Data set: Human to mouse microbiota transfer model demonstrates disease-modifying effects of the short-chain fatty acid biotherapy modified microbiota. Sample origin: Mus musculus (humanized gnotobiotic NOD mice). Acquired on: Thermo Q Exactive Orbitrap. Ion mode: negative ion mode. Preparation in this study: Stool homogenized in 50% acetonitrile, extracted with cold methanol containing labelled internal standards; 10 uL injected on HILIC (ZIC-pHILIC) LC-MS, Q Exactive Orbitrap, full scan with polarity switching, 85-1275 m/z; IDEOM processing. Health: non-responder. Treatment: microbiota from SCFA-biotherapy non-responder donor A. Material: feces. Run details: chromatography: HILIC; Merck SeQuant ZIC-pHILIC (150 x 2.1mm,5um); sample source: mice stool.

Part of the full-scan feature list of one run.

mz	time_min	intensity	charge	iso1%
345.178	15.27	3.6e5	-	-
551.257	15.27	3.4e5	-	-
336.039	15.27	2.9e5	-	-
306.082	15.27	2.9e5	-	-
219.175	15.27	2.8e5	-	-
415.183	15.29	1.8e6	-	-
229.046	15.29	4.0e5	-	-
190.051	15.29	3.3e5	-	-
334.074	15.29	3.1e5	-	-
171.030	15.30	1.8e6	-	-
169.986	15.30	8.2e5	-	-
275.076	15.30	6.2e5	-	-
217.083	15.32	1.8e6	1	8
159.030	15.32	1.6e6	-	-
264.109	15.32	1.3e6	-	-
213.040	15.32	8.2e5	-	-
401.119	15.32	4.3e5	-	-
115.040	15.32	4.0e5	-	-
282.065	15.32	3.9e5	-	-
268.049	15.32	2.8e5	-	-
187.025	15.33	4.0e5	-	-
265.056	15.33	3.6e5	-	-
305.135	15.35	2.3e6	1	17
264.072	15.35	2.1e6	1	11
131.046	15.35	2.9e5	-	-
126.019	15.35	2.7e5	-	-
160.061	15.36	9.2e5	-	-
281.033	15.36	4.8e5	-	-
284.044	15.36	4.0e5	-	-
384.188	15.36	3.1e5	-	-
285.121	15.36	2.7e5	-	-
218.013	15.38	2.4e6	1	8
224.023	15.38	1.8e6	-	-
246.044	15.38	1.7e6	-	-
230.030	15.38	1.2e6	-	-
198.041	15.38	6.0e5	-	-
289.092	15.38	4.1e5	-	-
408.095	15.38	4.1e5	-	-
232.082	15.38	4.0e5	-	-
387.091	15.38	3.5e5	-	-
377.108	15.38	2.9e5	-	-
202.035	15.38	2.8e5	-	-
90.971	15.39	1.2e6	-	-
479.199	15.39	5.4e5	-	-
315.071	15.39	5.2e5	-	-
430.157	15.39	4.8e5	-	-
432.198	15.39	4.7e5	-	-
468.171	15.39	3.3e5	-	-
132.066	15.39	3.0e5	-	-
102.056	15.41	1.3e6	-	-
293.099	15.41	8.1e5	-	-
445.193	15.41	5.2e5	-	-
323.028	15.41	3.9e5	-	-
377.156	15.41	2.8e5	-	-
137.053	15.42	6.4e5	-	-
242.078	15.42	4.9e5	-	-
195.008	15.42	3.1e5	-	-
259.046	15.44	2.9e6	1	11
182.046	15.45	1.3e6	-	-
335.104	15.45	3.2e5	-	-
243.051	15.47	2.9e6	-	-
244.045	15.47	1.9e6	1	10
274.104	15.47	1.8e6	1	11
166.014	15.47	1.3e6	-	-
319.096	15.47	6.9e5	1	28
122.025	15.47	4.6e5	-	-
274.151	15.47	4.2e5	-	-
361.113	15.47	3.7e5	-	-
307.151	15.47	3.4e5	-	-
369.129	15.48	3.9e5	-	-
214.048	15.50	1.5e6	-	-
356.099	15.50	4.8e5	-	-
258.038	15.50	4.6e5	-	-
260.089	15.51	2.1e6	1	12
289.140	15.51	8.9e5	-	-
206.997	15.51	7.1e5	-	-
146.082	15.51	2.7e5	-	-
165.055	15.53	1.8e6	-	-
246.146	15.53	5.6e5	-	-
338.091	15.53	3.2e5	-	-
275.124	15.54	2.1e6	1	14
183.066	15.54	4.2e5	-	-
208.028	15.54	3.1e5	-	-
252.054	15.56	1.1e6	-	-
366.049	15.56	4.9e5	-	-
250.093	15.56	3.8e5	-	-
434.214	15.56	2.8e5	-	-
319.114	15.57	1.3e6	1	15
402.103	15.57	9.7e5	-	-
272.077	15.57	5.7e5	-	-
253.057	15.57	5.5e5	-	-
225.040	15.57	3.7e5	-	-
450.199	15.57	3.4e5	-	-
264.051	15.57	3.3e5	-	-
237.007	15.59	5.9e5	-	-
178.072	15.59	3.5e5	-	-
182.013	15.61	2.5e6	-	-
189.051	15.61	1.6e6	-	-
336.093	15.61	1.1e6	1	36
308.098	15.61	6.9e5	-	-
